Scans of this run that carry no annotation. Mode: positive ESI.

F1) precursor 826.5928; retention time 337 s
184.0724,22
643.4692,16
767.4567,17
808.5811,100
826.5869,79

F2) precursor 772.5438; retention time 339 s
184.0734,12
355.0714,1
529.4724,1
653.4672,2
711.5457,1
712.5402,12
772.5455,100

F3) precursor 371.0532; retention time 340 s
59.0637,6
116.9694,35
134.9766,7
159.0128,4
195.0362,84
268.9510,14
311.0022,19
329.0094,21
353.0526,5
371.0567,100

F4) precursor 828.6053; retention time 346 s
184.0732,26
709.3934,6
769.4559,6
810.5933,100
828.5970,94

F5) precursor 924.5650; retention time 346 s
184.0731,10
730.5342,100
924.5644,25

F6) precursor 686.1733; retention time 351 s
223.0615,7
228.1049,5
266.9981,9
268.9681,12
281.0491,23
297.0767,10
299.0592,8
341.0180,9
355.0674,100
371.1024,81
429.0837,12
431.0847,17
445.1034,17
668.5428,30

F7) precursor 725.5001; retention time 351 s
59.0632,8
86.0968,5
195.0333,10
520.4966,6
542.4892,74
666.4781,100
684.2278,4

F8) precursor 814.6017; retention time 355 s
184.0737,13
756.5536,100
814.6047,21

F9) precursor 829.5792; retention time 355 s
124.9971,9
161.1803,8
184.0732,100
624.5352,15
646.4995,35
703.5632,12
730.5468,46
756.5577,30
756.5771,4
770.4755,69
811.5983,42

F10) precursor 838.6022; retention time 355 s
184.0738,11
780.5533,100
838.6027,14

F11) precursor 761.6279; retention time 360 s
184.0736,26
703.5730,100
761.6212,12

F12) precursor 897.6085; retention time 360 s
184.0733,17
703.5732,100
897.6000,18

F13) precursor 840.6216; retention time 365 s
184.0739,13
782.5684,100
840.6201,17

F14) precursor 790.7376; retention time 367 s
184.0738,18
369.3521,100
404.3890,37
607.4706,5
649.5206,12
780.5411,5
781.5582,5
782.5709,11
783.5737,5

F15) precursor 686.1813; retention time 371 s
207.0342,3
223.0640,12
225.0419,3
266.9973,6
281.0509,22
297.0847,10
299.0640,5
341.0190,4
355.0692,66
371.1021,41
373.0794,6
429.0904,14
669.1558,4
686.1816,100

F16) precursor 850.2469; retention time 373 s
223.0638,10
266.9997,8
281.0517,22
297.0828,10
341.0190,25
355.0706,100
371.1020,86
429.0894,44
445.1205,53
503.1081,15
519.1379,10
577.1251,8
815.2134,39
850.2480,97

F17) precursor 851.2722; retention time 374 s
281.0519,22
282.0522,11
341.0181,23
342.0188,15
355.0708,100
356.0717,75
371.1018,70
372.1026,58
429.0889,31
430.0899,34
445.1200,35
446.1209,43
504.1090,13
816.2137,61

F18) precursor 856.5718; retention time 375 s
184.0733,13
356.0702,2
357.0679,3
358.0689,3
359.0687,3
373.0990,2
374.1017,2
375.0977,3
431.0809,2
433.0871,1
447.1201,2
449.1156,2
821.2022,2
856.5836,100

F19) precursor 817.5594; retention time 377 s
184.0723,29
185.0773,5
758.5720,9
759.5688,100
782.5526,4
783.5594,10
784.5680,10
806.5670,19
807.5654,10
808.5743,13
809.5877,15
810.5914,10

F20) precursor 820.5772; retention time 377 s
162.9546,1
184.0732,20
761.4499,22
820.5732,100

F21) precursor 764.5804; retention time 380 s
184.0727,5
579.5331,26
623.5015,100

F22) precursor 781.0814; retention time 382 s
184.0735,86
185.0762,14
186.0764,8
575.5006,7
597.4811,24
598.4865,8
721.4746,35
722.4704,7
758.5676,41
758.5999,8
759.5716,74
760.5723,100
761.5786,57
762.5875,7

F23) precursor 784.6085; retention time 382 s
184.0735,100
185.0767,39
186.0781,14
782.0531,7

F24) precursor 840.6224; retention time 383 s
184.0739,13
782.5660,100
840.6136,22

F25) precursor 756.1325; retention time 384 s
184.0730,100
185.0763,7
738.5888,6

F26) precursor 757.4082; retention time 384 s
184.0727,100
185.0755,11

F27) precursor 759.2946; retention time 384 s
125.0005,7
184.0733,100
185.0761,20
757.1319,5

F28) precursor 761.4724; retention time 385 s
184.0740,100
185.0768,43
186.0782,29
759.1315,4

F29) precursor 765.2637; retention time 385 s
184.0727,9
579.5298,23
580.5346,45
623.5012,25
624.5038,100

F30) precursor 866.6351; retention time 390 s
184.0734,11
808.5825,100
866.6307,15

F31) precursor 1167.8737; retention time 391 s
184.0734,8
758.5668,100
759.5705,50
760.5735,5
784.5828,50
785.5856,26

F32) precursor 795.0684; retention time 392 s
184.0741,100
185.0757,16
579.5324,27
758.5702,45
759.5682,41
780.5427,38
781.5535,36
782.5689,31
784.5806,94
785.5848,73
786.5878,86
787.5833,41
790.5602,16
795.0612,28

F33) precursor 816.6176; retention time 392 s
184.0737,14
758.5685,100
816.6144,21

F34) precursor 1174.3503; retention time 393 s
184.0735,16
746.5712,22
758.5705,77
759.5669,21
780.5546,31
781.5560,10
782.5668,55
783.5743,8
784.5842,100
785.5887,14
806.5658,56
808.5810,38
809.5828,10
1174.3517,39

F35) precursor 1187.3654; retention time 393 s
184.0729,20
758.5685,54
759.5724,22
782.5721,44
784.5854,98
785.5917,31
796.5825,10
797.5940,10
806.5653,47
807.5692,14
808.5805,100
809.5874,19
832.5844,10
1187.3578,37

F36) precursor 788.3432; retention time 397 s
184.0736,100
185.0763,31
186.0779,26
187.0798,5
772.5811,23
773.5801,29
774.5884,19
784.5823,22
785.5860,31
786.5861,19

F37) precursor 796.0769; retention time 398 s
184.0732,100
623.5017,10
624.4991,7
747.4882,12
748.4896,9
766.5723,25
784.5840,82
785.5863,58
786.5869,8
790.5690,8
796.0674,15

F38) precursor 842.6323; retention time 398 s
184.0735,10
784.5831,100
842.6346,15

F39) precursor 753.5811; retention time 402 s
184.0716,2
570.5144,13
610.5204,1
612.5353,3
638.5557,1
694.5109,24
731.5802,1
731.6092,2
753.5814,100

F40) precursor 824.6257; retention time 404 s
184.0731,21
766.5707,100

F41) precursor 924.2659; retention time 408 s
223.0639,2
266.9986,2
281.0505,7
297.0827,3
341.0175,10
355.0698,37
359.0262,2
371.1009,37
429.0887,30
445.1201,22
503.1057,5
519.1367,4
889.2272,19
924.2668,100

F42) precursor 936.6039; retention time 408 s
184.0727,10
742.5735,100
936.6021,25

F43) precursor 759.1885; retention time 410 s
184.0732,100
185.0764,8

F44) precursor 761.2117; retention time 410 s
125.0003,7
184.0727,100
185.0755,11

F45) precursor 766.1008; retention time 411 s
184.0729,100
185.0784,4
186.0756,6
580.5319,7
625.5162,12

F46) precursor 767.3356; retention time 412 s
184.0731,100
185.0777,10
625.5145,5
626.5264,12
758.5688,5
760.5782,5

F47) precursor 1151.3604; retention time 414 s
184.0724,8
723.4902,8
745.5789,7
760.5825,100
761.5758,10
762.5859,6
782.5657,89
783.5721,7
784.5856,4
1151.3538,50

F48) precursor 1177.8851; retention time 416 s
184.0728,12
760.5820,100
761.5851,36
762.5929,8
782.5593,5
784.5800,15
785.5908,8
786.5957,21
787.6031,4
810.5961,37
811.6020,17
834.5996,32
835.6008,18
1177.8730,14

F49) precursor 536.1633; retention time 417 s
147.0657,10
149.0450,6
221.0838,7
281.0512,100
299.0615,17
326.9660,17
341.0182,13
415.0363,29
503.1070,38
519.1384,28
536.1652,72

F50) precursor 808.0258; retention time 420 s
184.0735,42
786.5983,83
787.6008,100
788.6042,29

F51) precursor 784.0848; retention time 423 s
184.0732,100
185.0764,5
761.5918,7
762.5864,8
763.5886,5

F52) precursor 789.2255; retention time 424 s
184.0734,100
185.0764,26
186.0777,11

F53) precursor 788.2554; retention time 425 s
184.0736,100
185.0766,20

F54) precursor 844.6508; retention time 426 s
184.0737,11
786.5989,100
844.6493,16

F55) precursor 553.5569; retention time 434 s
252.2687,6
253.2722,6
264.2689,62
265.2724,65
282.2794,8
283.2831,9
505.5155,5
517.5175,16
535.5272,100

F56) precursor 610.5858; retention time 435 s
59.0632,17
264.2690,6
265.2704,4
311.2442,2
312.2638,3
313.2669,2
337.2734,3
338.2758,5
534.5269,6
575.4913,41
593.4922,4
593.5167,4
610.5848,100

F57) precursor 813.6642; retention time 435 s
124.9999,5
184.0731,100
185.0761,38
811.0042,15

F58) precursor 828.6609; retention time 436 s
184.0724,26
185.0762,2
768.5725,4
770.6033,48
810.5963,2
812.6069,3
828.6607,100

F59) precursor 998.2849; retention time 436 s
223.0639,3
266.9996,2
281.0521,9
297.0821,3
341.0187,10
355.0708,35
371.1020,42
415.0370,2
429.0890,30
445.1206,27
503.1075,15
519.1382,5
963.2509,22
998.2849,100

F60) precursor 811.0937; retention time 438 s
184.0740,100
786.6014,5
787.6032,4
808.5827,7
809.5858,5
811.0947,4

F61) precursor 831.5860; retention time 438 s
184.0743,28
185.0796,3
506.3633,8
528.3448,4
689.4483,7
772.5061,4
772.5466,5
773.6084,27
773.6516,6
786.5880,11
787.5762,4
812.6089,33
814.5292,5
831.5922,100

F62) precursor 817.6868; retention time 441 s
184.0734,50
465.3435,5
758.5128,6
759.6335,100

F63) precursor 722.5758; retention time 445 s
579.5314,10
580.5350,15
581.5402,100

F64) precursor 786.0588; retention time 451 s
184.0726,100
767.6384,6

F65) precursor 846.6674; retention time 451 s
184.0725,12
788.6127,100

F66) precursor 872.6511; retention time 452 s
184.0725,14
813.6141,3
814.6234,46
872.6483,100

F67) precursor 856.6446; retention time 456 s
184.0731,11
796.6369,1
797.6218,2
798.6279,27
856.6393,100

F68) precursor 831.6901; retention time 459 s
184.0737,25
773.6470,31
831.6928,100

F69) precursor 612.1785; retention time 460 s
221.0843,5
266.9988,3
281.0509,4
313.2744,8
314.2761,6
337.2724,5
338.2766,6
355.0703,15
356.0679,9
357.0648,23
402.9839,3
576.5049,30
577.5004,8
612.1782,100

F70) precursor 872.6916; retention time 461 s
184.0734,12
814.6309,100

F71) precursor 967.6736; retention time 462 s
184.0730,11
773.6475,100
967.6746,27

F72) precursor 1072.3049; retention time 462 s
266.9995,3
281.0516,10
297.0829,3
341.0184,10
355.0702,39
371.1017,43
429.0887,29
445.1201,33
503.1071,15
519.1384,6
577.1248,4
1021.2322,3
1037.2686,30
1072.3021,100

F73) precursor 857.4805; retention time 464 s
116.9680,3
184.0729,10
195.0352,51
799.6553,55
857.4781,100

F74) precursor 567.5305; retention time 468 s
59.0586,7
59.0648,12
167.1452,6
195.0401,20
265.2613,100
282.2724,20
282.2835,28
283.2633,30
284.2881,14
311.3039,4
311.3164,8
312.3186,43
532.5403,17
549.5479,17

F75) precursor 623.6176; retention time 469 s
59.0632,13
116.9663,3
165.0880,1
195.0357,12
282.2797,1
429.3906,3
565.5798,10
588.4916,4
588.5133,6
588.5225,1
606.5268,2
606.6241,2
623.6185,100

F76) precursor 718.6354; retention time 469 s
100.1135,67
184.0739,100
185.0782,10
319.1999,13
369.3559,12
452.3214,9
496.2620,9
524.3631,5
577.5188,27
658.4738,18
658.5098,8

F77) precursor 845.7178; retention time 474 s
184.0737,17
787.6666,100
845.7184,16

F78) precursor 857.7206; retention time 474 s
184.0726,13
799.6606,100
857.7189,14

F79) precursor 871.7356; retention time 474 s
184.0736,15
813.6817,100
871.7335,14

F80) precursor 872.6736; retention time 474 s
184.0731,18
813.6808,7
814.6124,4
814.6839,100

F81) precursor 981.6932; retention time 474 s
184.0738,11
787.6650,100
981.6931,22

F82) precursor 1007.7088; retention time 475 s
184.0732,11
813.6810,100
1007.7094,22

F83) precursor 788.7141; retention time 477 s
184.0734,100
185.0765,24
770.6569,8
786.1352,5

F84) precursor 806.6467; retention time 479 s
184.0740,19
361.2742,5
387.2905,4
420.3214,2
446.3416,5
623.4936,2
665.5829,5
747.5120,2
748.6205,27
766.5624,1
806.6351,100

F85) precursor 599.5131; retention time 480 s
59.0636,21
231.1142,4
313.2710,1
314.2765,3
564.5049,12
599.5090,100

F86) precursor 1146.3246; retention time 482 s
221.0841,3
281.0512,10
297.0818,3
341.0181,9
355.0696,35
371.1008,41
429.0879,35
445.1192,35
503.1062,15
519.1373,8
577.1235,4
1095.2534,4
1111.2849,39
1146.3179,100

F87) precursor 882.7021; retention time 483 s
184.0739,10
824.6526,100
882.7094,17

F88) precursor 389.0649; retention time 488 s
116.9680,24
195.0357,100
371.0548,19
389.0668,7

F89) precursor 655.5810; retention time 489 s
59.0627,22
59.0913,1
339.2805,3
582.2583,4
637.5953,11
638.2636,5
638.3015,15
638.3474,3
655.5812,100

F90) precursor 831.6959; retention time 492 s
184.0735,12
576.5024,2
633.6412,2
650.6350,1
651.6427,10
668.6550,5
669.6591,29
773.6301,5
823.6680,1
831.6952,100

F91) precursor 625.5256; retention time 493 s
59.0624,21
195.0362,7
210.0076,5
221.0881,14
222.0857,7
237.0816,12
281.0528,9
282.0592,7
295.0931,9
370.1157,15
370.1364,5
431.1103,6
590.5228,22
625.5242,100

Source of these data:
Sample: method: positive mode; run type: pooled QC
Data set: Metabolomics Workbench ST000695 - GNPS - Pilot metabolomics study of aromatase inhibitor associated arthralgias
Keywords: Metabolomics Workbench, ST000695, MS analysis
